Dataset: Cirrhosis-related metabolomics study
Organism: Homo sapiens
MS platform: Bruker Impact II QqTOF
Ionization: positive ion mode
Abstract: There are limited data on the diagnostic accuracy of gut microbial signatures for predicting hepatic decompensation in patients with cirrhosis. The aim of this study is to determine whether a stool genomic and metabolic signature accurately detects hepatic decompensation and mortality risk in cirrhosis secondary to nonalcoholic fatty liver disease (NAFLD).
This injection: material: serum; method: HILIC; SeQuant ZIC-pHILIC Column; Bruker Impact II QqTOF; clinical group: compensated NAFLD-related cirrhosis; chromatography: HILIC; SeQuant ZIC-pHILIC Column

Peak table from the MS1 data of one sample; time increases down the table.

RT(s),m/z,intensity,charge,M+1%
190,770.525,1.4e3,-,-
190,189.078,1.4e3,-,-
190,863.570,1.1e3,-,-
190,728.110,9.3e2,-,-
190,804.552,8.7e2,-,-
190,316.133,8.4e2,-,-
190,837.554,8.4e2,-,-
190,782.038,7.6e2,2,103
190,858.093,7.1e2,-,-
193,261.133,1.6e3,-,-
193,335.223,1.0e3,-,-
193,902.575,9.4e2,-,-
193,675.274,7.2e2,-,-
196,122.097,1.6e3,-,-
196,200.147,1.2e3,-,-
196,130.087,1.0e3,-,-
196,879.581,9.7e2,-,-
196,646.446,8.5e2,-,-
196,762.732,8.3e2,-,-
199,881.593,2.4e3,-,-
199,728.505,1.2e3,-,-
199,907.611,1.1e3,-,-
199,725.308,9.1e2,-,-
199,724.709,8.8e2,-,-
199,737.115,7.3e2,-,-
199,792.155,7.0e2,-,-
199,739.713,6.9e2,-,-
199,462.309,6.6e2,-,-
202,767.037,5.8e2,-,-
205,72.081,1.3e3,-,-
205,883.614,1.2e3,-,-
205,734.511,1.1e3,-,-
205,861.099,5.0e2,-,-
208,832.569,9.3e2,-,-
208,716.308,7.9e2,-,-
208,908.617,7.5e2,-,-
208,807.062,7.5e2,-,-
208,785.956,7.0e2,-,-
208,408.222,6.2e2,-,-
211,122.082,9.4e2,-,-
211,739.119,8.2e2,-,-
211,877.563,6.9e2,-,-
211,695.888,6.4e2,-,-
213,745.122,1.0e3,-,-
213,727.499,9.8e2,-,-
213,699.483,8.7e2,-,-
213,200.099,6.8e2,-,-
213,129.102,6.7e2,-,-
213,908.634,6.4e2,-,-
213,872.602,6.2e2,-,-
216,86.060,1.8e3,-,-
216,584.262,1.4e3,-,-
216,347.203,1.3e3,-,-
216,548.375,1.2e3,-,-
216,722.496,1.2e3,-,-
216,739.718,1.2e3,-,-
216,713.102,9.5e2,-,-
216,774.740,8.9e2,-,-
216,721.904,8.7e2,-,-
216,797.953,6.9e2,-,-
216,768.333,6.5e2,-,-
216,902.590,5.9e2,-,-
219,131.118,2.3e3,-,-
219,177.092,2.3e3,-,-
219,233.096,1.5e3,-,-
219,250.988,1.3e3,-,-
219,583.256,1.3e3,-,-
219,415.213,1.2e3,-,-
219,167.072,1.1e3,-,-
219,697.486,9.7e2,-,-
219,377.135,9.4e2,-,-
219,801.351,8.8e2,-,-
219,394.206,7.4e2,-,-
219,756.027,7.3e2,-,-
219,739.322,6.9e2,-,-
222,141.055,2.0e3,-,-
222,113.060,1.5e3,-,-
222,156.102,1.5e3,-,-
222,246.207,8.7e2,-,-
222,707.896,8.3e2,-,-
222,693.288,7.2e2,-,-
225,191.092,1.1e3,-,-
225,748.323,1.1e3,-,-
225,432.238,9.9e2,-,-
225,780.341,8.6e2,-,-
225,696.286,7.4e2,-,-
225,783.944,7.2e2,-,-
225,692.884,7.0e2,-,-
228,621.303,1.4e3,-,-
228,739.916,1.1e3,-,-
228,631.240,1.0e3,-,-
228,771.337,8.2e2,-,-
228,747.925,6.7e2,-,-
228,711.493,6.2e2,-,-
228,655.454,6.1e2,-,-
231,125.071,2.0e3,-,-
231,86.096,1.2e3,-,-
231,190.088,1.2e3,-,-
231,693.483,1.1e3,-,-
231,825.570,1.1e3,-,-
231,815.566,9.9e2,-,-
231,709.496,9.6e2,-,-
231,876.606,8.4e2,-,-
231,701.989,8.3e2,-,-
231,763.028,8.3e2,-,-
231,799.555,7.2e2,2,100
231,673.465,6.2e2,-,-
234,129.067,2.4e3,-,-
234,780.543,1.6e3,-,-
234,765.934,1.3e3,-,-
234,760.329,1.1e3,-,-
234,727.508,1.1e3,-,-
234,801.559,1.0e3,-,-
234,705.484,9.4e2,-,-
234,667.259,9.2e2,-,-
234,809.366,8.9e2,-,-
234,777.747,7.3e2,-,-
234,212.097,7.2e2,-,-
234,734.315,6.5e2,-,-
237,191.165,1.9e3,-,-
237,844.586,1.2e3,-,-
237,754.326,1.2e3,-,-
237,853.583,1.1e3,-,-
237,713.298,1.1e3,-,-
237,718.906,1.1e3,-,-
237,597.305,1.0e3,-,-
237,788.951,9.1e2,-,-
237,727.709,7.9e2,-,-
237,809.171,7.5e2,-,-
237,750.925,7.1e2,-,-
237,785.045,6.8e2,-,-
237,791.554,6.5e2,-,-
237,854.342,5.8e2,-,-
240,248.150,2.2e3,-,-
240,416.316,1.8e3,-,-
240,164.075,1.8e3,-,-
240,716.501,1.3e3,-,-
240,249.134,1.3e3,-,-
240,743.518,1.3e3,-,-
240,742.719,1.1e3,-,-
240,792.152,1.1e3,-,-
240,730.711,1.0e3,-,-
240,713.492,9.7e2,-,-
240,835.586,9.2e2,2,77
240,719.304,8.9e2,-,-
240,663.456,8.8e2,-,-
240,750.530,8.6e2,-,-
240,778.336,7.5e2,-,-
240,660.462,7.0e2,-,-
240,832.780,6.8e2,-,-
243,599.202,2.3e3,1,52
243,789.549,1.7e3,-,-
243,771.937,1.5e3,-,-
243,836.579,1.4e3,-,-
243,722.502,1.3e3,-,-
243,801.360,1.3e3,-,-
243,731.509,1.2e3,-,-
243,759.932,1.2e3,-,-
243,781.542,1.0e3,-,-
243,812.367,1.0e3,-,-
243,733.916,9.7e2,-,-
243,333.190,9.7e2,-,-
243,742.917,9.5e2,-,-
243,728.307,9.0e2,-,-
243,794.952,8.5e2,-,-
243,737.113,8.5e2,-,-
243,696.989,8.3e2,-,-
243,774.141,8.2e2,-,-
243,684.670,7.4e2,-,-
243,792.944,7.0e2,-,-
243,699.086,7.0e2,-,-
246,574.147,2.3e3,-,-
246,786.152,1.6e3,-,-
246,397.171,1.5e3,-,-
246,135.081,1.4e3,-,-
246,694.343,1.3e3,-,-
246,797.756,1.3e3,-,-
246,233.095,1.2e3,-,-
246,716.301,1.2e3,-,-
246,163.076,1.2e3,-,-
246,824.172,1.1e3,-,-
246,777.352,1.1e3,-,-
246,745.719,1.1e3,-,-
246,733.704,1.1e3,-,-
246,745.321,1.1e3,-,-
246,768.736,1.0e3,-,-
246,737.311,1.0e3,-,-
246,699.487,9.7e2,-,-
246,835.980,9.4e2,-,-
246,775.137,9.2e2,-,-
246,821.372,9.2e2,-,-
246,830.378,9.2e2,-,-
246,836.382,9.0e2,-,-
246,766.522,8.7e2,-,-
246,839.584,8.1e2,-,-
246,796.551,7.9e2,-,-
246,701.686,7.8e2,-,-
246,710.300,7.7e2,-,-
246,696.087,7.5e2,-,-
246,658.459,7.0e2,-,-
248,455.161,1.8e3,-,-
248,762.931,1.3e3,-,-
248,731.109,1.2e3,-,-
248,798.353,1.2e3,-,-
248,894.614,1.1e3,-,-
248,804.156,1.1e3,-,-
248,786.349,1.1e3,-,-
248,774.343,1.0e3,1,74
248,314.125,1.0e3,-,-
248,879.603,1.0e3,-,-
248,649.247,1.0e3,-,-
248,786.742,9.9e2,-,-
248,777.144,9.7e2,-,-
248,766.336,9.6e2,-,-
248,745.918,9.5e2,-,-
248,716.098,9.5e2,-,-
248,827.574,9.5e2,-,-
248,847.390,8.6e2,-,-
248,859.395,8.6e2,-,-
248,740.311,8.6e2,-,-
248,829.572,8.1e2,-,-
248,728.112,8.1e2,-,-
248,713.902,7.3e2,-,-
248,923.635,7.3e2,-,-
248,787.141,7.2e2,-,-
248,856.585,7.1e2,-,-
248,820.972,6.9e2,-,-
248,821.819,6.6e2,-,-
251,808.582,1.6e3,-,-
251,762.534,1.5e3,-,-
251,450.323,1.3e3,-,-
251,774.735,1.3e3,-,-
251,757.532,1.3e3,-,-
251,751.323,1.3e3,-,-
251,768.936,1.3e3,-,-
251,748.328,1.2e3,-,-
251,124.076,1.2e3,-,-
251,794.555,1.2e3,-,-
251,760.131,1.1e3,-,-
251,777.940,1.1e3,-,-
251,756.542,1.1e3,-,-
251,809.762,1.0e3,-,-
251,739.318,1.0e3,-,-
251,730.513,1.0e3,2,75
251,783.744,1.0e3,-,-
251,815.569,1.0e3,-,-
251,726.341,1.0e3,3,86
251,862.594,9.9e2,-,-
251,865.203,9.5e2,-,-
251,749.506,8.7e2,-,-
251,765.338,8.7e2,-,-
251,778.142,8.6e2,-,-
251,818.762,8.3e2,-,-
251,824.377,8.0e2,-,-
251,477.270,7.8e2,-,-
251,135.102,7.7e2,-,-
251,724.170,7.2e2,3,141
254,130.051,1.8e3,-,-
254,248.071,1.8e3,-,-
254,766.134,1.4e3,-,-
254,771.737,1.3e3,-,-
254,800.556,1.3e3,-,-
254,806.762,1.2e3,-,-
254,832.576,1.2e3,-,-
254,891.611,1.2e3,-,-
254,441.247,1.2e3,-,-
254,803.761,1.1e3,-,-
254,824.572,1.1e3,-,-
254,835.783,1.1e3,-,-
254,775.538,1.1e3,-,-
254,833.577,1.1e3,-,-
254,780.353,1.1e3,-,-
254,818.172,1.1e3,-,-
254,853.593,9.9e2,-,-
254,865.604,9.8e2,-,-
254,818.368,9.7e2,-,-
254,736.716,9.4e2,-,-
254,725.307,9.4e2,-,-
254,769.528,9.2e2,-,-
254,836.182,9.1e2,-,-
254,832.982,9.1e2,-,-
254,830.574,8.5e2,-,-
254,841.783,8.5e2,-,-
254,785.945,8.5e2,-,-
254,672.471,8.4e2,-,-
254,710.896,8.1e2,-,-
254,711.497,8.1e2,-,-
254,826.979,8.0e2,-,-
254,794.753,8.0e2,-,-
254,716.670,7.8e2,-,-
254,754.921,7.7e2,-,-
254,815.368,7.7e2,-,-
254,853.991,7.6e2,-,-
254,701.824,7.4e2,-,-
254,740.115,7.3e2,-,-
254,862.398,7.3e2,-,-
254,716.891,6.2e2,-,-
254,813.362,6.0e2,-,-
257,109.076,2.1e3,-,-
257,810.597,1.6e3,-,-
257,809.567,1.5e3,-,-
257,797.553,1.4e3,1,68
257,818.567,1.4e3,-,-
257,847.585,1.3e3,-,-
257,769.135,1.3e3,-,-
257,797.958,1.2e3,-,-
257,780.342,1.2e3,-,-
257,748.720,1.1e3,-,-
257,809.964,1.1e3,-,-
257,841.586,1.1e3,-,-
257,757.129,1.0e3,-,-
257,780.146,1.0e3,-,-
257,798.157,1.0e3,-,-
257,812.765,9.8e2,-,-
257,815.768,9.6e2,-,-
257,727.909,9.6e2,-,-
257,821.767,9.4e2,-,-
257,227.177,9.4e2,-,-
257,725.503,8.8e2,-,-
257,842.188,8.6e2,-,-
257,707.693,8.6e2,-,-
257,827.379,8.3e2,-,-
257,704.893,8.2e2,-,-
257,722.102,8.0e2,-,-
257,753.355,8.0e2,-,-
257,806.362,7.9e2,-,-
257,823.975,7.7e2,-,-
257,789.747,7.3e2,-,-
257,743.114,6.9e2,-,-
257,815.967,6.5e2,-,-
257,721.998,6.1e2,-,-
257,822.560,5.9e2,-,-
260,206.139,2.3e3,-,-
260,689.560,2.2e3,-,-
260,729.586,1.7e3,-,-
260,237.133,1.7e3,-,-
260,702.485,1.6e3,-,-
260,704.491,1.3e3,-,-
260,730.910,1.3e3,-,-
260,786.546,1.3e3,-,-
260,774.939,1.3e3,-,-
260,780.743,1.2e3,-,-
260,789.345,1.2e3,-,-
260,804.556,1.2e3,-,-
260,751.125,1.2e3,-,-
260,800.960,1.2e3,-,-
260,731.499,1.1e3,-,-
260,801.156,1.1e3,-,-
260,751.723,1.1e3,-,-
260,838.985,1.1e3,-,-
260,719.107,1.1e3,-,-
260,740.515,1.1e3,-,-
260,765.736,1.0e3,-,-
260,838.583,1.0e3,-,-
260,789.149,1.0e3,-,-
260,847.786,9.9e2,-,-
260,800.759,9.9e2,-,-
260,757.326,9.9e2,-,-
260,736.913,9.8e2,-,-
260,734.007,9.8e2,-,-
260,716.834,9.3e2,-,-
260,792.752,9.3e2,-,-
260,760.339,8.9e2,-,-
260,807.363,8.7e2,-,-
260,748.922,8.6e2,-,-
260,804.357,8.3e2,-,-
260,746.515,8.2e2,-,-
260,859.799,8.0e2,-,-
260,804.161,7.9e2,-,-
260,783.945,7.2e2,-,-
260,833.380,7.1e2,-,-
260,706.991,7.0e2,-,-
260,757.926,7.0e2,-,-
260,684.983,6.8e2,2,115
260,859.596,6.6e2,-,-
260,736.345,6.3e2,-,-
260,694.483,6.1e2,-,-
260,699.818,5.5e2,-,-
263,795.153,1.5e3,-,-
263,766.534,1.4e3,-,-
263,783.349,1.4e3,-,-
263,795.546,1.3e3,-,-
263,763.335,1.3e3,-,-
263,792.354,1.2e3,-,-
263,780.943,1.2e3,-,-
263,777.739,1.2e3,-,-
263,721.671,1.1e3,-,-
263,791.952,1.1e3,-,-
263,830.179,1.1e3,-,-
263,833.178,9.1e2,-,-
263,824.767,9.0e2,-,-
263,757.520,9.0e2,-,-
263,722.304,8.6e2,-,-
263,714.166,8.4e2,-,-
263,719.004,8.2e2,-,-
263,791.756,8.1e2,-,-
263,815.170,8.0e2,-,-
263,795.746,8.0e2,-,-
263,810.358,7.9e2,-,-
263,731.311,7.9e2,-,-
